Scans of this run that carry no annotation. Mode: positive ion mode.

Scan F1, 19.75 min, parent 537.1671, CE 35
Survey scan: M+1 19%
peaks = [(268.9817, 100), (269.8712, 91), (270.9548, 70), (407.1752, 11), (402.9054, 10), (405.0803, 10), (382.8008, 7), (443.1348, 7), (271.6992, 3)]

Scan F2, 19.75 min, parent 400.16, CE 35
peaks = [(357.2943, 100), (382.3723, 85), (383.3441, 77), (132.0251, 75), (301.2457, 65), (263.3004, 44), (283.1622, 36), (128.9530, 32), (324.1234, 32), (284.1898, 23), (219.0058, 21), (390.8549, 20), (364.3597, 15), (175.8342, 10)]

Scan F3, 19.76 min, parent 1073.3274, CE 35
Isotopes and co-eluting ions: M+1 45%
peaks = [(622.5396, 100), (971.1335, 46)]

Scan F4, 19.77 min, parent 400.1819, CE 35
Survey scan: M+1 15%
peaks = [(382.2498, 100), (131.9916, 73), (357.4250, 54), (236.1414, 47), (383.2835, 42), (282.9847, 40), (320.0511, 39), (151.0961, 26), (354.3385, 24), (268.7608, 18), (358.8318, 17), (228.1799, 12), (253.9385, 7)]

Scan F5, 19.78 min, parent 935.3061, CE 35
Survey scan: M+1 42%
peaks = [(665.6794, 100), (899.5361, 93), (648.8073, 80), (803.2209, 75), (666.8353, 61), (486.8195, 50), (889.8951, 49), (845.7147, 49), (618.5372, 47), (664.4129, 45), (268.9366, 44), (445.1003, 43), (547.1937, 32), (759.3056, 29), (893.2962, 25), (565.4672, 18), (409.0999, 13), (719.6458, 11)]

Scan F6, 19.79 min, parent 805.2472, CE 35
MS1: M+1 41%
peaks = [(414.3118, 100), (479.0795, 88), (759.5118, 68), (376.7591, 35), (400.8926, 33)]

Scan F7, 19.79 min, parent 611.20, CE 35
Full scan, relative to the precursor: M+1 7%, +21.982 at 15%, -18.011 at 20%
peaks = [(268.8923, 100), (311.1317, 91), (442.9265, 61), (513.5310, 43), (343.1684, 26), (229.1813, 26), (593.1369, 23), (413.2538, 19), (306.9698, 17), (538.0757, 10), (464.5125, 8), (482.3053, 7)]

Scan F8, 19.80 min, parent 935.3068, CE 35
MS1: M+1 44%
peaks = [(324.8965, 100), (666.9996, 94), (431.3820, 38), (803.2627, 34), (780.4104, 30), (505.0426, 22), (268.9316, 16), (486.7775, 11), (785.3036, 4)]

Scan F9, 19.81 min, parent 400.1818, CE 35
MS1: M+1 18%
peaks = [(270.0517, 100), (268.9638, 42), (131.9516, 33), (357.2184, 16), (137.0624, 13), (133.1166, 12), (130.0125, 7), (383.3902, 6), (312.2172, 3), (360.0018, 3), (355.4203, 3), (392.2403, 3), (381.6738, 3), (285.9623, 2), (329.1149, 2), (137.8876, 2)]

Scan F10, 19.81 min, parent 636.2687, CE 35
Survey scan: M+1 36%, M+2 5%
peaks = [(324.9873, 100), (486.7539, 15), (288.9795, 9), (618.2234, 7), (271.0201, 5), (590.1518, 4), (474.0229, 4), (342.8849, 4), (456.0771, 3), (487.4342, 3)]

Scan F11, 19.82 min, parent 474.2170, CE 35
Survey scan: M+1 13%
peaks = [(456.2202, 100), (311.9110, 65), (414.1484, 49), (342.0458, 41), (294.1253, 31), (429.9385, 25), (325.1942, 20), (306.9752, 18), (366.0567, 15), (223.8662, 15), (438.2098, 14), (434.8828, 13), (345.1814, 12), (234.8559, 11), (351.1960, 11), (369.2191, 9), (342.7860, 8), (456.8608, 8), (206.9292, 7), (229.9441, 7)]

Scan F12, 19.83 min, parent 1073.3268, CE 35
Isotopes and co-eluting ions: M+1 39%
peaks = [(908.6304, 100), (768.1062, 35), (708.1084, 21)]

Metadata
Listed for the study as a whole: food metagenome, blank sample
MS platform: LTQ-FT (Thermo Fisher Scientific)
Run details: organism: food metagenome; food: Pork sausage Vienna
Data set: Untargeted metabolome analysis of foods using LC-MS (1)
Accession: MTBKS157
